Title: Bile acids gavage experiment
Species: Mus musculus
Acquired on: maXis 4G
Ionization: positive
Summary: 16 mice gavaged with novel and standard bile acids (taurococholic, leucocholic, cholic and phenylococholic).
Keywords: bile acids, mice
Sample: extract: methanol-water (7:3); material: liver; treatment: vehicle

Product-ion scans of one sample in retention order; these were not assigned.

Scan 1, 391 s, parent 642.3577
122.059 133
152.071 156
170.080 90
188.091 354
265.009 87
283.018 508
339.289 1000
340.293 223
361.273 151
558.315 227

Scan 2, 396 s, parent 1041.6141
104.108 74
184.074 105
478.320 22
496.337 1000
497.342 226
498.345 48
518.322 76
519.328 33
546.355 148
547.355 52

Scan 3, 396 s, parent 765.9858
104.108 200
184.072 37
459.245 125
496.333 52
518.320 1000
519.324 372
520.325 32

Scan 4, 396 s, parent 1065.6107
104.108 173
184.071 61
496.336 1000
497.342 254
498.336 51
518.320 820
519.318 131
568.332 154
569.339 61
1063.679 90

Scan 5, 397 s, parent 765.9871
86.098 39
104.107 193
184.073 32
459.245 115
460.244 55
496.342 90
497.349 22
518.321 1000
519.324 208
520.324 41

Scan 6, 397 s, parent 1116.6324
104.108 69
184.072 64
478.327 32
496.337 1000
497.340 282
498.342 39
518.318 131
519.319 28
546.350 41
568.333 65

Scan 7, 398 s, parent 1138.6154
104.108 116
184.074 56
496.339 145
497.341 49
518.321 1000
519.323 286
520.326 91
522.361 116
546.364 45
568.343 43

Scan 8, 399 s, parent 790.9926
104.109 180
184.072 116
185.085 78
211.061 66
496.340 268
518.320 1000
519.323 205
544.343 122
545.344 70
568.333 104

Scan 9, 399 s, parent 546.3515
86.099 35
104.108 165
125.001 45
146.982 241
184.073 1000
185.076 72
339.286 141
340.288 49
485.262 77
546.345 37

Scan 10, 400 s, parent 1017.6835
104.108 443
184.072 745
496.340 1000
497.340 284
518.322 586
519.327 265
522.350 610
523.361 192
544.339 261
1017.686 334

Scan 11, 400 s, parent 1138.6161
104.109 131
184.073 266
496.338 114
518.325 1000
519.322 536
520.326 92
522.352 576
523.363 127
544.329 242
545.334 77

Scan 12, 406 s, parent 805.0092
104.109 201
184.074 153
485.260 150
486.261 36
522.348 70
544.255 39
544.336 1000
545.344 211
546.355 93
784.623 43

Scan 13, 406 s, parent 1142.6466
104.107 68
184.073 80
428.846 27
497.320 26
522.353 1000
523.298 27
523.363 224
524.351 59
544.333 151
545.336 44

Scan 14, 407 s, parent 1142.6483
104.110 127
393.269 65
485.269 61
522.351 1000
523.355 254
544.331 248
545.337 78
547.292 61
855.534 57
994.201 73

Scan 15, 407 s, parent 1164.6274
104.108 255
105.111 65
195.129 56
201.163 53
361.274 58
522.352 126
544.336 1000
545.342 210

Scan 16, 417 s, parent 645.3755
122.058 159
140.071 141
152.072 233
188.091 462
206.102 188
283.020 367
294.072 145
341.303 1000
342.309 244
560.330 239

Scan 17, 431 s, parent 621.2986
125.996 204
184.071 371
283.017 177
339.285 279
393.975 233
415.970 271
477.987 319
540.004 1000
558.012 403
621.298 212

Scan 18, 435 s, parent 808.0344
104.107 187
161.114 50
184.072 601
185.083 63
487.271 66
546.348 1000
547.354 252
806.474 64

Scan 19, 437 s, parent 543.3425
86.101 76
95.087 28
104.107 683
146.984 119
184.075 44
311.115 27
341.300 79
487.219 49
487.278 1000
488.280 98

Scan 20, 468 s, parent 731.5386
104.106 25
184.074 489
377.265 1000
378.265 123
379.281 37
381.182 33

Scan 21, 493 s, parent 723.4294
146.977 34
184.072 152
191.126 24
373.209 1000
374.213 264
375.224 50
394.293 100
542.484 75
543.493 34
666.486 81

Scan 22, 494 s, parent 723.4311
147.100 34
164.008 43
184.072 228
373.164 55
373.209 1000
374.210 159
375.217 37
394.292 39
542.487 83
666.459 38

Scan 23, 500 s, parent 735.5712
89.058 45
151.085 50
184.072 1000
185.071 116
186.079 45
223.126 38
231.138 38
349.208 133
379.278 615
380.280 196

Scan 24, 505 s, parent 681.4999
119.088 54
155.071 73
184.074 182
197.084 109
235.180 73
323.147 75
325.212 1000
326.215 212
327.211 59
375.224 55

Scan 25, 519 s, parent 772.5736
85.032 117
89.057 109
100.108 177
101.060 112
184.074 1000
191.124 130
270.241 97
385.271 130
628.521 105
629.548 210

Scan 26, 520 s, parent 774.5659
133.090 54
153.130 52
184.073 1000
185.075 129
373.221 60
385.272 114
432.878 59
595.476 51
628.514 87
629.527 78

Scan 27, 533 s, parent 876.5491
86.100 116
146.980 714
689.511 124
693.480 1000
694.479 549
695.490 251
817.473 587
818.484 344
819.476 112
876.550 954

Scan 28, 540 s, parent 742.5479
89.060 126
101.036 65
129.086 71
133.084 106
177.113 88
184.073 1000
191.123 66
313.269 98
315.125 71
601.500 107

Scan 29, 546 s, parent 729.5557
97.099 70
133.085 75
135.004 85
146.985 106
162.119 68
184.074 1000
339.289 182
340.290 115
385.238 150
543.490 68

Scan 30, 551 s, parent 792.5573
133.088 117
146.982 116
147.102 71
161.116 66
177.109 111
184.073 1000
185.076 89
191.125 74
504.335 69
731.496 71

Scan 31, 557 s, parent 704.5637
133.085 50
184.073 1000
185.076 107
279.261 25
280.288 25
313.278 37
314.283 28
339.292 154
340.302 26
561.526 25

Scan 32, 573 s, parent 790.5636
133.086 118
146.982 132
147.102 67
164.008 54
184.072 1000
185.070 81
199.095 48
213.117 54
731.501 46
788.621 48

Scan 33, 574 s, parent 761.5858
131.088 44
145.088 39
164.013 38
177.109 70
184.072 1000
185.080 75
239.233 101
270.975 44
623.498 701
624.503 296

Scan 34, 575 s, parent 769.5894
93.068 41
177.109 55
184.072 1000
191.125 46
227.133 49
359.197 49
399.201 38
624.505 106
625.513 132
626.509 51

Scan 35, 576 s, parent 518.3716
135.005 68
305.128 360
306.135 71
361.143 78
361.189 1000
362.196 244
417.251 378
418.259 92
473.317 63
474.304 64

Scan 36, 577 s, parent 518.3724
97.064 41
249.065 49
305.135 260
306.132 41
361.190 1000
362.201 248
417.252 308
418.258 137
473.315 130
475.338 43

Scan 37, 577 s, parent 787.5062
120.965 88
164.009 177
184.073 1000
185.075 89
623.513 59
645.484 134
646.490 107
743.466 126
744.459 59
787.517 51

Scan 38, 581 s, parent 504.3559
175.032 90
184.888 75
235.050 349
291.111 785
292.116 182
347.176 1000
348.184 164
403.241 182
404.241 65
459.292 70

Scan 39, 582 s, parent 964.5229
89.061 105
403.236 194
459.300 249
504.358 1000
505.368 424
506.358 115
756.528 79
828.552 196
829.569 137
832.581 98

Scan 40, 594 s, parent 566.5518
226.950 205
252.265 105
264.268 1000
265.268 238
282.274 383
299.306 242
309.325 94
310.310 212
327.336 201
566.559 149

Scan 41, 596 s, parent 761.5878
89.061 34
104.108 26
147.099 44
184.072 1000
185.074 52
226.948 29
239.231 28
270.975 26
623.501 271
624.493 110

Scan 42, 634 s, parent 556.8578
123.045 208
143.108 147
144.101 138
160.079 145
176.063 153
181.080 155
200.950 136
216.922 208
219.057 189
226.952 1000

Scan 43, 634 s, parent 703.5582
135.004 72
184.071 97
226.951 241
333.200 1000
334.204 198
335.219 422
336.225 98
701.426 199
701.545 280
703.559 438

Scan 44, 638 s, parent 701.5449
135.004 66
147.115 52
207.097 49
226.946 45
333.202 1000
334.206 95
335.216 339
336.225 66
369.343 43
701.547 430

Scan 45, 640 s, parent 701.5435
161.136 46
181.081 49
226.951 219
257.221 46
333.161 96
333.198 1000
334.201 154
335.215 267
336.219 49
701.539 277

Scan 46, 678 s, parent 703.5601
226.948 88
235.124 46
329.148 38
333.198 374
334.199 32
335.213 1000
336.215 105
637.476 47
701.539 122
703.550 679

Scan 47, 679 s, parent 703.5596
175.142 33
226.939 35
333.195 292
334.202 76
335.213 1000
336.211 201
551.318 39
701.435 41
701.543 120
703.555 583

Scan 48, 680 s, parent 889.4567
90.975 76
135.000 83
158.963 177
184.079 48
198.089 62
203.062 59
226.950 1000
294.931 104
296.907 51
324.998 47

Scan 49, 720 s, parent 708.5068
439.195 121
495.260 559
496.262 160
551.323 1000
552.325 268
607.381 869
608.395 323
663.448 656
664.449 395
665.442 81

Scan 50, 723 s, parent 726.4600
685.428 1000
686.431 446
687.435 102

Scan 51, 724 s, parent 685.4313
609.394 5
685.429 1000

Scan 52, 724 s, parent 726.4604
685.429 1000
686.431 425
687.437 115

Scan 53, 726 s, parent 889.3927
90.978 66
158.963 399
226.949 1000
228.958 55
229.032 61
685.433 67
685.469 64
686.438 137
756.542 72
799.197 58

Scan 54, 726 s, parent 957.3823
158.962 96
226.948 1000
293.134 233
293.177 126
294.939 143
295.115 131
295.150 698
297.120 94
324.218 76
685.434 119

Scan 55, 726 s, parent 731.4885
184.072 72
198.962 87
226.943 80
253.152 65
361.236 76
685.426 73
686.430 958
687.436 1000
688.454 249
729.633 67

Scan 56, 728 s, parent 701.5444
175.036 34
189.163 23
193.078 23
226.947 90
333.200 1000
334.202 198
335.215 46
336.210 28
562.489 23
701.538 505

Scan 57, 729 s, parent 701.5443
73.051 27
135.000 27
195.100 35
226.951 77
313.157 26
333.199 1000
334.201 184
335.209 32
369.348 35
701.544 348

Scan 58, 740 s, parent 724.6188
158.961 76
164.078 91
211.092 55
381.174 44
393.178 46
481.235 46
685.430 1000
686.366 46
686.433 396
687.436 114

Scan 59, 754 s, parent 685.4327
133.104 53
209.080 55
223.084 57
322.174 55
329.128 78
331.177 57
482.289 68
615.490 54
616.529 56
685.436 1000

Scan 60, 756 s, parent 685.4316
135.001 41
137.057 89
165.046 66
255.028 48
255.151 46
268.160 38
367.167 40
387.204 48
615.506 65
685.430 1000

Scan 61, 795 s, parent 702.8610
158.964 168
184.074 50
200.954 50
226.950 1000
227.953 39
294.936 48
362.920 157
430.913 57

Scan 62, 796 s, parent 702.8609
90.979 71
158.963 170
184.073 77
226.950 1000
227.950 47
294.937 56
362.926 194
363.921 26
430.910 48
